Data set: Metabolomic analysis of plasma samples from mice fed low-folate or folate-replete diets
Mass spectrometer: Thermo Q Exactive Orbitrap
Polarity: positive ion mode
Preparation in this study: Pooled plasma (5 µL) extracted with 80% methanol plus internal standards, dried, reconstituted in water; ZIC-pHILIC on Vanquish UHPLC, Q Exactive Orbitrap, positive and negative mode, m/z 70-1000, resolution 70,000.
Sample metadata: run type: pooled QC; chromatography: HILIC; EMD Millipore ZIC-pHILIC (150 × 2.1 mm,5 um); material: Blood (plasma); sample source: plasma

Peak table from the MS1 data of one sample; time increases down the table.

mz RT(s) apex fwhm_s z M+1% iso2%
234.065 639 7.4e4 20 - - -
229.199 639 6.9e4 19 - - -
135.060 639 6.3e4 16 - - -
352.909 640 1.9e5 121 - - -
154.086 640 1.0e5 50 - - -
779.155 640 6.8e4 10 - - -
162.929 641 8.6e4 50 - - -
198.112 641 7.6e4 60 - - -
118.065 641 6.3e4 20 - - -
190.993 642 2.0e5 10 - - -
295.150 642 1.2e5 13 - - -
135.107 642 1.1e5 44 - - -
744.679 642 1.1e5 6 - - -
135.097 642 1.1e5 12 - - -
156.102 642 7.0e4 14 - - -
331.002 642 6.6e4 10 - - -
82.014 643 1.1e5 90 - - -
154.123 643 7.5e4 8 - - -
445.165 645 2.9e5 60 - - -
161.096 645 1.2e5 93 - - -
149.060 645 1.1e5 69 - - -
172.097 645 8.2e4 32 - - -
803.350 646 1.6e5 19 - - -
219.134 647 8.0e4 7 - - -
744.776 648 1.5e5 11 - - -
175.090 651 8.5e4 55 - - -
139.018 652 1.2e5 82 - - -
715.092 655 1.3e5 8 - - -
683.135 655 9.4e4 6 - - -
244.079 657 1.5e5 10 - - -
115.075 657 8.5e4 14 - - -
135.096 658 1.4e5 226 - - -
735.800 661 2.8e5 8 - - -
754.710 661 1.4e5 11 - - -
715.887 661 1.2e5 8 - - -
776.540 663 2.2e5 7 - - -
212.081 663 1.8e5 44 - - -
261.121 664 2.6e5 136 - - -
156.138 664 1.1e5 8 - - -
218.150 669 1.7e5 16 - - -
715.544 669 1.4e5 11 - - -
755.687 670 2.8e5 7 - - -
735.961 670 2.2e5 14 - - -
220.925 671 2.1e5 62 - - -
798.843 671 1.3e5 10 - - -
304.161 671 1.2e5 6 - - -
203.007 671 1.1e5 13 - - -
295.150 672 2.8e5 14 - - -
212.013 672 1.7e5 45 - - -
368.883 672 1.1e5 26 - - -
776.594 673 2.0e5 14 - - -
751.739 673 1.3e5 7 - - -
798.755 675 2.4e5 7 - - -
798.811 675 1.9e5 10 - - -
739.045 676 2.2e5 11 - - -
776.537 676 2.1e5 8 - - -
135.107 676 1.2e5 32 - - -
142.948 677 2.1e5 63 - - -
164.930 677 1.8e5 47 - - -
755.769 679 3.0e5 10 - - -
735.693 679 2.6e5 12 - - -
234.145 679 2.0e5 14 - - -
205.118 680 2.1e5 10 - - -
776.735 680 1.7e5 13 - - -
799.013 683 3.1e5 7 - - -
74.068 683 1.2e5 24 - - -
776.481 684 3.0e5 14 - - -
212.109 684 1.5e5 21 - - -
795.836 684 1.5e5 13 - - -
274.932 685 2.1e5 82 - - -
254.161 686 3.1e5 27 - - -
755.680 686 1.9e5 12 - - -
212.177 686 1.5e5 23 - - -
130.050 686 1.1e5 11 - - -
735.265 688 1.2e5 13 - - -
776.939 688 1.0e5 11 - - -
142.086 690 1.4e5 11 - - -
798.812 691 2.2e5 8 - - -
449.077 692 2.1e5 11 - - -
304.899 692 1.5e5 56 - - -
716.885 694 2.3e5 14 - - -
135.107 698 1.2e5 30 - - -
74.096 698 9.4e4 13 - - -
370.073 700 2.0e5 10 - - -
735.802 701 2.3e5 8 - - -
171.138 701 1.0e5 18 - - -
164.067 702 1.5e5 43 - - -
137.106 702 1.1e5 6 - - -
400.887 702 1.0e5 43 - - -
74.068 702 9.6e4 8 - - -
113.071 703 9.3e4 7 - - -
278.903 706 9.7e4 11 - - -
208.191 707 1.2e5 13 - - -
130.050 707 1.0e5 10 - - -
798.812 708 1.8e5 11 - - -
145.986 710 8.9e4 8 - - -
138.055 712 1.9e5 81 - - -
290.087 712 1.5e5 33 - - -
219.174 713 9.6e4 18 - - -
673.229 714 2.4e5 74 - - -
776.622 716 2.1e5 18 - - -
309.165 716 1.6e5 37 - - -
126.074 718 9.6e4 27 - - -
195.123 718 8.7e4 12 - - -
798.729 719 2.4e5 11 - - -
734.589 719 1.5e5 10 - - -
74.060 719 1.1e5 97 - - -
173.117 721 1.1e5 25 - - -
161.096 723 9.9e4 10 - - -
156.138 723 9.8e4 24 - - -
619.166 725 1.5e5 11 - - -
613.158 726 1.6e5 8 - - -
391.960 726 1.3e5 47 - - -
202.922 726 9.0e4 11 - - -
135.107 727 1.1e5 10 - - -
382.877 728 1.5e5 55 - - -
123.964 728 1.0e5 74 - - -
209.069 728 8.7e4 8 - - -
129.102 729 1.1e5 17 - - -
139.018 732 9.8e4 33 - - -
142.086 733 1.2e5 104 - - -
212.128 733 9.9e4 11 - - -
231.124 735 9.1e4 54 - - -
82.014 735 8.9e4 14 - - -
175.144 737 1.8e5 10 - - -
212.177 739 2.4e5 21 - - -
180.894 739 1.3e5 18 - - -
125.107 739 1.1e5 83 - - -
384.221 739 1.0e5 17 - - -
423.183 739 1.0e5 21 - - -
212.013 740 2.0e5 79 - - -
290.072 740 1.6e5 7 - - -
202.997 740 1.6e5 12 - - -
278.862 740 1.2e5 8 - - -
87.044 740 1.1e5 11 - - -
190.050 740 1.0e5 286 - - -
119.090 740 9.3e4 17 - - -
137.983 740 8.9e4 6 - - -
84.044 740 8.0e4 15 - - -
354.026 741 2.3e5 14 - - -
212.109 741 1.9e5 60 - - -
616.176 741 1.8e5 29 - - -
382.836 741 1.5e5 5 - - -
284.870 741 1.4e5 8 - - -
224.979 741 1.3e5 12 - - -
220.916 741 1.2e5 8 - - -
130.050 741 1.2e5 14 - - -
240.142 741 1.1e5 23 - - -
212.079 741 1.1e5 12 - - -
212.082 743 1.9e5 60 - - -
120.066 743 1.4e5 18 - - -
156.138 743 1.1e5 88 - - -
173.137 743 1.1e5 61 - - -
226.180 743 1.1e5 71 - - -
190.108 743 1.0e5 21 - - -
170.118 743 9.6e4 8 - - -
249.185 743 8.1e4 14 - - -
277.199 744 1.1e5 61 - - -
161.096 746 8.7e4 19 - - -
154.086 746 8.3e4 11 - - -
274.932 748 1.4e5 22 - - -
256.030 748 7.6e4 7 - - -
126.066 750 8.8e4 41 - - -
135.107 751 9.0e4 16 - - -
236.998 752 1.5e5 13 - - -
219.195 752 7.9e4 5 - - -
117.074 754 2.4e5 20 - - -
144.066 754 8.4e4 452 - - -
137.096 756 7.2e4 5 - - -
113.071 757 1.2e5 73 - - -
119.090 758 9.9e4 41 - - -
240.142 758 7.9e4 59 - - -
110.071 758 7.7e4 41 - - -
344.185 759 1.2e5 19 - - -
163.075 759 9.5e4 28 - - -
212.128 759 8.6e4 11 - - -
203.223 759 7.1e4 8 - - -
164.930 759 7.0e4 28 - - -
70.065 760 1.8e5 20 - - -
217.107 760 1.2e5 203 - - -
107.070 760 1.0e5 420 - - -
99.055 760 8.5e4 29 - - -
125.090 762 1.4e5 135 - - -
206.140 762 1.2e5 56 - - -
290.087 762 1.1e5 35 - - -
118.094 762 1.0e5 426 - - -
151.097 762 9.4e4 59 - - -
331.002 762 6.8e4 8 - - -
195.123 763 9.5e4 57 - - -
251.047 763 8.7e4 7 - - -
219.195 763 8.7e4 57 - - -
160.097 763 8.5e4 7 - - -
231.143 763 7.8e4 43 - - -
220.925 764 8.0e4 58 - - -
212.179 766 1.2e5 34 - - -
420.332 766 9.0e4 17 - - -
434.334 766 8.7e4 151 - - -
212.015 769 1.2e5 8 - - -
137.071 770 2.9e5 22 - - -
164.067 770 1.4e5 154 - - -
170.118 770 8.3e4 35 - - -
161.096 770 7.5e4 6 - - -
128.082 770 6.2e4 10 - - -
129.066 771 7.9e4 20 - - -
261.121 772 1.8e5 56 - - -
144.102 772 9.7e4 13 - - -
135.107 772 9.7e4 12 - - -
137.096 772 9.1e4 41 - - -
133.086 772 8.5e4 12 - - -
211.169 772 8.1e4 23 - - -
142.948 772 7.7e4 44 - - -
616.175 772 6.6e4 25 - - -
145.986 774 1.3e5 63 - - -
372.216 774 1.2e5 18 - - -
105.954 774 7.3e4 35 - - -
406.202 775 7.4e4 60 - - -
212.085 776 2.8e5 48 - - -
252.049 776 1.6e5 58 - - -
322.910 776 1.3e5 60 - - -
421.173 776 8.6e4 10 - - -
84.081 776 8.0e4 14 - - -
231.124 777 9.9e4 28 - - -
212.080 778 1.3e5 8 - - -
123.055 778 1.2e5 128 - - -
190.107 778 7.7e4 16 - - -
162.132 780 1.6e5 14 - - -
135.107 780 9.6e4 7 - - -
178.123 780 7.7e4 46 - - -
154.086 780 6.1e4 38 - - -
213.095 781 2.1e5 42 - - -
140.118 781 7.6e4 35 - - -
234.918 781 7.5e4 33 - - -
353.207 781 6.9e4 67 - - -
135.060 781 5.8e4 38 - - -
212.087 782 2.5e5 29 - - -
352.909 782 1.3e5 40 - - -
236.073 783 2.8e5 58 - - -
212.175 783 1.1e5 31 - - -
209.069 783 8.4e4 31 - - -
237.196 783 7.2e4 27 - - -
193.159 783 6.3e4 32 - - -
251.000 783 6.3e4 73 - - -
250.178 783 5.5e4 12 - - -
445.165 786 1.4e5 43 - - -
84.044 786 7.7e4 65 - - -
413.266 786 5.8e4 25 - - -
135.096 789 9.7e4 24 - - -
213.146 789 7.5e4 30 - - -
193.095 791 2.5e5 59 - - -
136.062 791 6.2e4 58 - - -
141.066 791 4.8e4 27 - - -
125.096 791 4.5e4 10 - - -
125.038 792 6.5e4 12 - - -
164.930 792 6.2e4 42 - - -
236.082 792 4.9e4 10 - - -
290.034 792 4.4e4 24 - - -
275.091 793 6.3e4 45 - - -
212.128 793 6.0e4 22 - - -
167.107 793 5.8e4 7 - - -
129.066 794 6.8e4 25 - - -
126.055 794 6.0e4 32 - - -
140.959 795 6.0e4 33 - - -
122.006 795 5.6e4 45 - - -
229.199 795 5.3e4 24 - - -
147.102 797 4.6e4 16 - - -
120.066 797 4.4e4 9 - - -
462.146 798 4.9e4 28 - - -
391.960 799 1.4e5 238 - - -
100.024 799 6.4e4 56 - - -
116.115 799 6.1e4 51 - - -
211.169 799 6.0e4 41 - - -
171.100 799 5.4e4 28 - - -
167.082 799 4.2e4 15 - - -
190.108 800 3.9e4 17 - - -
395.919 801 4.9e4 21 - - -
397.915 801 4.2e4 13 - - -
308.091 803 7.8e4 17 - - -
183.102 803 4.1e4 27 - - -
212.112 804 6.1e4 10 - - -
300.928 804 5.6e4 7 - - -
130.032 804 4.7e4 26 - - -
188.130 804 4.0e4 15 - - -
218.936 805 7.2e4 137 - - -
300.885 805 5.0e4 34 - - -
141.091 805 4.3e4 15 - - -
291.069 805 4.0e4 15 - - -
152.071 805 3.9e4 6 - - -
135.106 806 1.0e5 38 - - -
208.155 806 4.8e4 33 - - -
135.109 806 4.1e4 12 - - -
135.096 807 1.1e5 19 - - -
246.181 807 6.4e4 16 - - -
213.113 807 4.2e4 11 - - -
125.038 810 4.2e4 13 - - -
251.185 811 4.5e4 22 - - -
235.169 812 4.1e4 19 - - -
272.150 812 4.0e4 10 - - -
192.080 814 4.3e4 12 - - -
371.315 816 5.5e4 41 - - -
132.091 816 4.2e4 13 - - -
402.164 817 6.0e4 13 - - -
147.119 817 5.9e4 10 - - -
130.091 817 5.2e4 5 - - -
192.131 817 4.9e4 27 - - -
251.135 817 4.8e4 15 - - -
166.144 817 4.8e4 30 - - -
315.187 817 3.8e4 7 - - -
129.102 818 2.8e5 28 - - -
115.095 818 9.0e4 301 - - -
207.051 818 7.2e4 21 - - -
231.069 820 1.6e5 22 - - -
209.075 820 1.2e5 22 - - -
210.109 820 9.1e4 21 - - -
225.052 820 8.0e4 23 - - -
199.091 820 5.1e4 9 - - -
90.095 820 4.9e4 16 - - -
226.086 821 8.6e4 17 - - -
148.110 821 8.0e4 17 - - -
249.067 821 6.9e4 21 - - -
177.109 821 6.1e4 12 - - -
363.046 821 5.8e4 18 - - -
267.113 821 5.8e4 18 - - -
359.164 821 5.3e4 15 - - -
109.076 821 4.9e4 27 - - -
401.247 821 4.4e4 11 - - -
141.051 822 1.0e5 307 - - -
135.096 822 9.4e4 11 - - -
118.065 822 4.4e4 15 - - -
116.017 822 4.0e4 13 - - -
130.081 823 5.7e4 16 - - -
179.064 823 4.1e4 27 - - -
123.117 823 3.9e4 16 - - -
213.123 825 6.4e4 22 - - -
616.175 825 4.1e4 13 - - -
169.134 825 4.1e4 10 - - -
212.012 827 9.5e4 23 - - -
212.081 827 7.5e4 33 - - -
366.210 827 5.4e4 35 - - -
291.068 827 4.8e4 13 - - -
112.076 827 4.6e4 17 - - -
139.112 828 5.4e4 35 - - -
381.880 828 4.1e4 35 - - -
135.096 829 1.1e5 22 - - -
213.146 829 5.3e4 18 - - -
290.034 829 4.5e4 12 - - -
213.113 829 3.9e4 11 - - -
358.200 831 2.3e5 29 - - -
220.182 831 6.7e4 53 - - -
153.091 831 5.1e4 32 - - -
119.090 831 4.6e4 18 - - -
154.123 832 4.4e4 30 - - -
378.902 832 4.3e4 7 - - -
135.097 833 9.4e4 5 - - -
102.091 833 6.3e4 35 - - -
171.100 833 4.7e4 8 - - -
169.122 833 4.5e4 16 - - -
237.196 833 4.5e4 15 - - -
115.087 834 4.2e4 11 - - -
758.773 837 1.6e5 13 - - -
82.014 837 1.1e5 242 - - -
803.111 837 9.1e4 12 - - -
231.143 837 5.3e4 27 - - -
853.433 838 1.7e5 14 - - -
853.307 838 1.2e5 21 - - -
352.921 838 7.6e4 23 - - -
313.983 838 5.9e4 25 - - -
803.230 839 2.5e5 18 - - -
910.260 839 1.7e5 12 - - -
803.346 839 9.6e4 12 - - -
158.118 839 6.4e4 28 - - -
910.327 840 1.2e5 10 - - -
803.643 840 9.1e4 7 - - -
910.461 840 8.5e4 7 - - -
803.467 840 6.6e4 11 - - -
160.097 840 5.1e4 13 - - -
803.407 841 1.6e5 19 - - -
853.371 841 1.6e5 8 - - -
252.049 841 8.1e4 24 - - -
423.183 841 6.8e4 54 - - -
910.194 843 1.7e5 12 - - -
135.107 843 9.6e4 8 - - -
853.620 844 1.5e5 18 - - -
803.526 844 1.4e5 22 - - -
235.913 844 1.0e5 47 - - -
126.066 844 7.1e4 8 - - -
803.172 845 1.6e5 17 - - -
233.915 845 8.3e4 93 - - -
166.975 845 6.2e4 32 - - -
175.125 846 2.1e5 27 - - -
393.290 846 7.2e4 53 - - -
175.057 848 1.7e5 11 - - -
70.065 849 2.0e5 27 - - -
175.109 849 1.5e5 29 - - -
122.006 849 6.9e4 12 - - -
97.991 850 1.9e5 502 - - -
172.153 850 1.0e5 388 - - -
102.091 850 6.6e4 10 - - -
382.876 851 1.6e5 190 - - -
157.108 851 1.3e5 24 - - -
185.119 851 8.1e4 19 - - -
